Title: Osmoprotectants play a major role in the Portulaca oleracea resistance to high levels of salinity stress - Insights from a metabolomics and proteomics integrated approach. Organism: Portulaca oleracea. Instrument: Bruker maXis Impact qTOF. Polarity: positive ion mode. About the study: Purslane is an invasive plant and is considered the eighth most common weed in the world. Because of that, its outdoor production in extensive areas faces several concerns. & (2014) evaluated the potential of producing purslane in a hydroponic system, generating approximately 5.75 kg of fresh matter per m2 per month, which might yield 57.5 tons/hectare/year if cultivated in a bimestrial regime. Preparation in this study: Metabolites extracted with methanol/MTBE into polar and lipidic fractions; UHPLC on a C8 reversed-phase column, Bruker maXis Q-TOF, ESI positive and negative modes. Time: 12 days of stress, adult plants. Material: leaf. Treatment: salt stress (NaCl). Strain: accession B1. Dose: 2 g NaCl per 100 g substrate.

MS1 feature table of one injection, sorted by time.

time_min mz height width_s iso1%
5.34 1041.745 8.0e2 4 98
5.35 575.502 1.2e3 9 -
5.35 466.352 1.1e3 8 -
5.35 433.330 8.3e2 9 -
5.35 417.262 7.2e2 4 -
5.35 855.284 1.0e3 25 -
5.35 642.801 9.4e2 6 -
5.35 445.423 9.3e2 6 -
5.35 331.921 8.6e2 14 -
5.35 341.305 8.0e2 4 -
5.35 409.290 7.3e2 3 -
5.36 664.465 1.0e3 12 -
5.36 1129.306 7.4e2 6 -
5.36 681.830 7.4e2 9 -
5.37 797.242 1.1e3 23 -
5.37 816.589 9.3e2 9 -
5.37 955.684 8.0e2 9 -
5.39 817.258 1.3e3 21 -
5.39 297.242 8.9e2 14 -
5.40 955.181 1.2e3 69 -
5.40 925.660 1.0e3 20 -
5.40 991.049 8.2e2 4 -
5.40 874.965 1.2e3 21 -
5.40 359.315 1.1e3 24 -
5.40 664.457 9.2e2 4 -
5.40 327.077 8.4e2 9 -
5.41 491.837 1.3e3 14 -
5.41 345.137 9.7e2 6 -
5.41 839.096 9.6e2 12 -
5.41 660.733 8.3e2 3 -
5.42 344.228 1.1e3 26 -
5.42 571.386 1.1e3 32 -
5.42 495.831 1.1e3 24 -
5.42 468.387 1.0e3 9 -
5.42 378.899 9.9e2 27 -
5.42 295.299 8.7e2 17 -
5.42 681.158 7.9e2 11 -
5.43 435.362 8.4e2 4 -
5.43 955.687 7.2e2 2 -
5.43 1041.743 7.2e2 5 -
5.44 835.937 1.2e3 28 -
5.44 867.618 9.9e2 20 -
5.44 308.192 8.4e2 7 -
5.44 701.177 7.2e2 6 -
5.45 797.911 1.1e3 26 -
5.45 780.555 9.2e2 32 -
5.45 453.784 9.1e2 11 -
5.45 1013.225 7.6e2 5 -
5.45 855.619 1.3e3 34 -
5.45 758.219 8.8e2 3 -
5.46 549.405 1.0e3 99 -
5.46 371.101 9.4e2 7 -
5.46 852.769 8.1e2 2 -
5.46 893.980 8.0e2 11 -
5.46 1129.305 7.2e2 7 -
5.47 300.895 1.1e3 22 -
5.47 739.869 1.1e3 46 -
5.48 815.633 1.5e3 11 -
5.48 324.151 1.3e3 4 -
5.48 952.689 1.1e3 13 -
5.48 341.304 8.2e2 8 -
5.48 432.419 8.1e2 9 -
5.49 777.895 1.2e3 42 -
5.49 933.007 1.1e3 5 -
5.50 430.911 1.1e3 5 -
5.50 353.266 1.1e3 12 -
5.50 739.535 1.4e3 29 -
5.50 720.523 9.0e2 8 -
5.50 299.258 8.5e2 5 -
5.51 809.577 8.8e2 30 115
5.51 913.996 8.6e2 10 -
5.52 954.682 1.1e3 39 -
5.52 678.616 1.1e3 10 -
5.53 664.463 7.6e2 13 -
5.54 1521.968 1.2e3 14 -
5.54 473.827 9.8e2 62 -
5.55 299.870 8.8e2 5 -
5.55 875.300 8.1e2 3 -
5.55 354.283 7.2e2 8 -
5.55 438.378 1.1e3 54 -
5.55 324.151 9.4e2 7 -
5.55 751.534 8.2e2 17 -
5.55 483.343 7.4e2 3 -
5.56 719.853 1.2e3 42 -
5.56 623.029 9.2e2 26 -
5.57 306.893 9.4e2 29 -
5.58 875.636 1.2e3 3 -
5.58 701.175 7.9e2 5 -
5.58 787.600 7.5e2 8 -
5.59 509.848 1.0e3 5 -
5.60 836.607 1.1e3 40 -
5.60 874.632 1.0e3 36 -
5.60 372.319 9.6e2 25 -
5.60 926.159 9.1e2 11 -
5.60 486.305 8.6e2 21 -
5.60 778.900 8.2e2 7 -
5.60 1100.287 7.7e2 9 -
5.61 984.203 1.1e3 19 -
5.61 378.901 8.6e2 5 -
5.62 315.156 1.2e3 31 -
